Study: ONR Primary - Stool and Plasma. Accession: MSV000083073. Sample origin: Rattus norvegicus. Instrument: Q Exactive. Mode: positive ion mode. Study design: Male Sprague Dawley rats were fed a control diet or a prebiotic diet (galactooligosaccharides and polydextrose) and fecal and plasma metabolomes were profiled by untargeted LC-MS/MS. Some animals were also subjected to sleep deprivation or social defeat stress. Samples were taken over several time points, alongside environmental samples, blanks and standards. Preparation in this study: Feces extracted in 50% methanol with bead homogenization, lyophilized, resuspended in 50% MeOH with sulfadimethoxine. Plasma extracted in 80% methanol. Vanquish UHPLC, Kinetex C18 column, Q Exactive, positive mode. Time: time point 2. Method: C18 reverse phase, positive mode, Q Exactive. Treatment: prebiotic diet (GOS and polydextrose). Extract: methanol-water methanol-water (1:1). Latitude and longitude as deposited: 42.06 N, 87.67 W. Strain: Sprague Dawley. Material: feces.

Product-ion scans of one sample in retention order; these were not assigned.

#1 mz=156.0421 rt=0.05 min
55.9352: 22
58.9845: 23
72.9378: 274
74.0971: 150
90.9483: 153
97.9036: 21
108.9590: 29
113.9640: 435
115.9645: 35
130.0631: 108
131.9747: 265
133.9738: 24
156.0422: 999

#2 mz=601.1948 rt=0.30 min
61.9120: 25
265.0775: 65
277.0771: 41
295.0874: 251
296.0892: 36
367.1096: 30
439.1346: 84
449.8991: 33
455.1057: 128
601.1945: 999

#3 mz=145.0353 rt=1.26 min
84.9602: 109
97.0081: 68
102.9709: 30
117.0700: 27
122.0195: 999
145.0354: 43

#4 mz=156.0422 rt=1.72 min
56.9657: 60
72.9379: 505
74.0971: 123
74.9385: 73
90.9482: 160
113.9640: 655
130.0630: 107
131.9747: 398
156.0423: 999

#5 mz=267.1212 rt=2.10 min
83.0221: 71
85.0403: 999
89.9531: 56
207.1108: 106
267.1198: 242

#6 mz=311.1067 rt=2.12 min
51.0379: 41
55.0552: 53
59.0130: 50
70.9573: 43
84.0816: 94
101.0607: 74
197.0887: 55
211.0539: 227
264.1711: 61
311.1067: 999

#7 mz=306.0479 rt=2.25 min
62.0172: 37
70.0659: 43
133.8976: 40
258.0437: 127
263.0427: 75
279.2197: 43
291.0235: 195
306.0476: 999

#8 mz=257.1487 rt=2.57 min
70.0660: 45
97.0404: 67
140.0683: 999
141.0718: 66
193.8462: 48
221.1294: 68
239.1398: 160

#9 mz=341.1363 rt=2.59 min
72.0103: 42
86.0969: 60
105.9956: 49
127.0077: 59
141.0657: 82
295.1101: 60
341.1358: 999

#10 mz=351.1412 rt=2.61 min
52.0668: 50
70.9256: 70
84.0815: 72
86.0968: 153
214.9102: 73
289.1879: 63
309.1320: 78
333.1305: 73
351.1409: 999

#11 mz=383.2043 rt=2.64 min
77.0606: 50
84.0448: 68
84.0815: 84
110.0718: 83
129.1024: 75
301.1546: 89
364.9497: 58
383.2050: 999

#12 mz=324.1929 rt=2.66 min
86.0971: 38
126.0915: 47
163.0864: 115
181.0972: 999
182.1001: 30
211.1058: 45

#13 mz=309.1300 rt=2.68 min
55.0552: 41
84.0815: 54
86.0971: 186
221.1147: 59
309.1313: 999

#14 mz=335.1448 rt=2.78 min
91.0548: 46
111.0180: 31
117.0408: 33
133.0649: 38
145.0649: 56
219.2706: 34
247.0870: 66
265.1221: 135
285.1238: 232
297.0286: 40
303.1341: 82
317.1392: 66
335.1466: 999

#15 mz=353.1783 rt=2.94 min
80.0562: 54
83.0222: 179
84.0815: 88
130.0837: 49
155.0633: 58
209.1148: 388
250.1405: 88
293.1471: 999
294.1287: 63
335.1457: 117
353.1827: 706

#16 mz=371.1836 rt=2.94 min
54.8984: 53
84.0815: 83
86.0968: 107
117.0296: 63
133.1025: 69
371.1840: 999

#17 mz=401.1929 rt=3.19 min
86.0969: 101
343.6989: 59
401.1923: 999

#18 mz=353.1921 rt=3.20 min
52.9667: 51
59.9387: 49
84.0816: 132
94.1087: 64
100.8860: 70
134.0961: 103
222.0462: 68
307.1995: 84
353.1942: 999

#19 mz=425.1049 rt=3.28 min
53.9033: 46
67.8919: 48
86.0969: 70
94.9901: 66
199.1464: 62
236.0600: 201
254.0697: 999
272.0797: 127
320.1321: 63
343.1320: 196
361.1432: 939
362.1436: 83
379.1535: 375

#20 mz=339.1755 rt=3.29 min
55.0551: 49
75.0270: 999
123.0815: 47
144.0530: 56
144.9983: 47
145.1123: 45
149.0354: 51
157.0989: 49
164.0711: 106
169.2068: 50
182.0815: 49
285.1496: 67
339.1744: 630

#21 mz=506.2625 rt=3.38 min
53.0022: 46
62.0608: 49
66.9130: 50
70.0659: 78
86.0970: 79
178.2110: 62
333.6974: 67
343.7964: 60
405.4152: 67
461.2510: 76
506.2599: 999

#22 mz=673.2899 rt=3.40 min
126.0920: 25
164.0708: 26
180.1014: 28
271.1440: 49
285.1595: 53
343.1649: 402
344.1729: 999
345.1757: 109
353.8867: 23
469.2594: 40
548.2070: 29
587.4598: 20
623.3790: 23
673.2866: 80

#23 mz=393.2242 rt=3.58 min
67.0550: 64
72.8870: 54
81.0703: 66
83.0496: 44
95.0862: 60
349.0666: 51
375.2165: 86
393.2289: 999

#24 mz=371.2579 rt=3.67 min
67.0550: 103
81.0706: 79
93.0705: 135
95.0860: 161
105.0702: 130
107.0862: 128
119.0857: 129
121.1015: 125
123.0808: 154
131.0857: 141
133.1014: 88
145.1016: 175
147.1167: 108
149.1326: 86
157.1015: 188
159.1172: 282
161.1327: 130
169.1013: 82
171.1171: 130
173.0963: 81
173.1329: 120
175.1121: 137
183.1171: 97
185.1324: 123
197.1321: 118
199.1482: 130
211.1495: 129
225.1636: 82
227.1430: 101
229.1582: 100
311.2005: 81
317.2283: 100
335.2366: 200
353.2474: 843
354.2498: 118
371.2557: 999

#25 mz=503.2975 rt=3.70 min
54.0598: 52
89.8832: 65
107.0496: 103
119.0858: 96
121.1016: 74
147.1174: 61
168.1024: 65
268.1835: 70
272.1290: 209
340.8802: 81
397.2123: 84
407.3558: 67
503.2949: 999

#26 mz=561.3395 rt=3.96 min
79.9704: 65
140.0678: 102
171.1384: 60
373.1363: 67
561.3406: 999

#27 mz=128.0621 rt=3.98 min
55.0551: 55
57.0342: 31
67.0548: 33
71.0499: 30
82.0659: 79
83.0499: 32
84.0895: 21
86.9562: 26
109.0284: 29
128.0623: 999

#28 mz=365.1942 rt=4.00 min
55.0549: 97
70.0658: 81
81.0708: 136
91.0548: 89
93.0705: 126
95.0860: 196
97.0656: 106
105.0707: 79
107.0860: 188
109.1017: 157
119.0858: 165
121.1014: 106
131.0856: 85
135.1168: 156
145.1010: 131
147.1170: 160
149.1326: 112
151.1118: 95
159.1163: 181
161.0964: 107
169.1011: 80
171.1173: 97
173.1320: 98
185.1324: 105
199.1474: 95
209.1344: 109
217.1218: 123
283.1710: 107
283.2050: 84
301.1785: 206
311.2029: 83
319.1921: 115
329.1742: 104
329.2102: 158
347.1856: 224
365.1940: 999

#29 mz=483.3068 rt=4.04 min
66.8995: 340
81.0704: 739
109.1016: 588
110.0716: 668
119.0860: 355
121.1016: 468
126.0918: 480
147.1166: 506
149.0973: 432
156.0759: 616
359.1599: 999

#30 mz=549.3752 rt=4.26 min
86.8678: 56
114.9529: 54
549.3810: 999

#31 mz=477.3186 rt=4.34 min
81.0705: 69
93.0711: 45
95.0862: 46
109.1019: 38
116.9513: 40
119.0862: 52
133.1009: 66
139.9041: 43
169.0501: 121
292.1910: 101
455.1827: 44
477.3221: 999

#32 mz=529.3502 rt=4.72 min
71.1056: 38
78.1115: 35
100.9769: 37
137.0596: 114
159.0514: 34
254.0188: 37
269.2924: 47
345.2423: 51
361.2349: 105
529.3553: 999

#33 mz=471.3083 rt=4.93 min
62.9373: 43
67.0550: 52
69.0342: 49
81.0707: 69
93.0707: 47
95.0860: 129
99.0800: 51
105.0703: 66
107.0859: 130
109.1016: 126
115.9875: 56
119.0858: 113
133.1013: 50
135.1169: 58
147.1168: 104
149.0957: 54
149.1327: 68
159.1172: 73
173.1327: 95
316.7187: 54
337.2210: 50
337.2827: 52
380.3104: 62
404.4719: 52
414.4037: 56
431.2761: 86
453.2993: 155
471.3076: 999

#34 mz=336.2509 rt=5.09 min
51.9586: 28
52.9402: 29
53.0459: 28
61.0199: 35
69.0707: 48
81.0708: 40
93.0709: 38
93.8793: 41
95.0862: 69
107.0860: 62
109.1017: 31
155.0861: 47
185.8620: 37
225.0355: 34
253.1961: 47
271.2057: 44
272.2120: 53
289.2157: 39
291.1973: 45
318.2424: 89
336.2513: 999

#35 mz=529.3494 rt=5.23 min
52.0023: 40
82.9494: 43
131.0013: 49
140.0682: 102
149.1067: 55
287.0904: 48
309.0401: 61
353.2987: 49
377.2321: 52
511.3419: 90
529.3544: 999

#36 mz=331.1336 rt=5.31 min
81.0707: 22
107.0862: 29
125.0603: 29
147.1166: 39
162.9202: 20
203.1066: 35
225.1263: 28
253.1952: 33
267.1747: 45
283.1303: 999
284.1335: 82
285.1365: 28
285.1848: 96
313.1808: 25
331.1335: 497

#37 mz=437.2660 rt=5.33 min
62.9826: 53
77.9601: 34
81.0704: 54
88.0280: 31
93.0705: 73
95.0860: 108
105.0711: 43
107.0860: 57
109.1020: 69
131.0865: 42
133.1014: 64
139.8651: 41
145.1008: 38
147.1172: 40
159.1169: 54
181.1015: 50
201.1640: 51
285.2217: 37
357.0714: 43
437.2625: 999

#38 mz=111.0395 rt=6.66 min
55.0551: 113
67.0549: 45
69.0706: 130
70.0405: 39
70.0658: 80
70.9426: 110
72.9380: 54
78.9993: 34
83.0497: 35
83.0609: 31
87.0046: 999
88.0048: 384
88.9529: 74
89.0024: 58
96.0098: 138
97.0101: 407
98.0076: 87

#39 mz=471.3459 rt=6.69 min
52.0682: 23
64.9782: 32
81.0707: 29
98.9846: 44
107.0857: 27
120.1279: 29
121.1021: 28
155.0113: 37
158.0386: 31
215.1761: 28
321.6657: 32
429.2413: 59
429.2978: 999
430.3012: 759
431.3039: 80
447.3077: 50
448.3113: 48
458.3778: 27
471.3464: 276

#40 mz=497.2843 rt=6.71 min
57.0370: 23
66.9431: 24
84.0938: 26
90.9772: 999
155.8341: 25
176.9992: 26
288.9447: 26
297.9998: 28
345.2400: 73
424.7546: 31
429.2976: 910
430.3017: 97
497.2865: 74
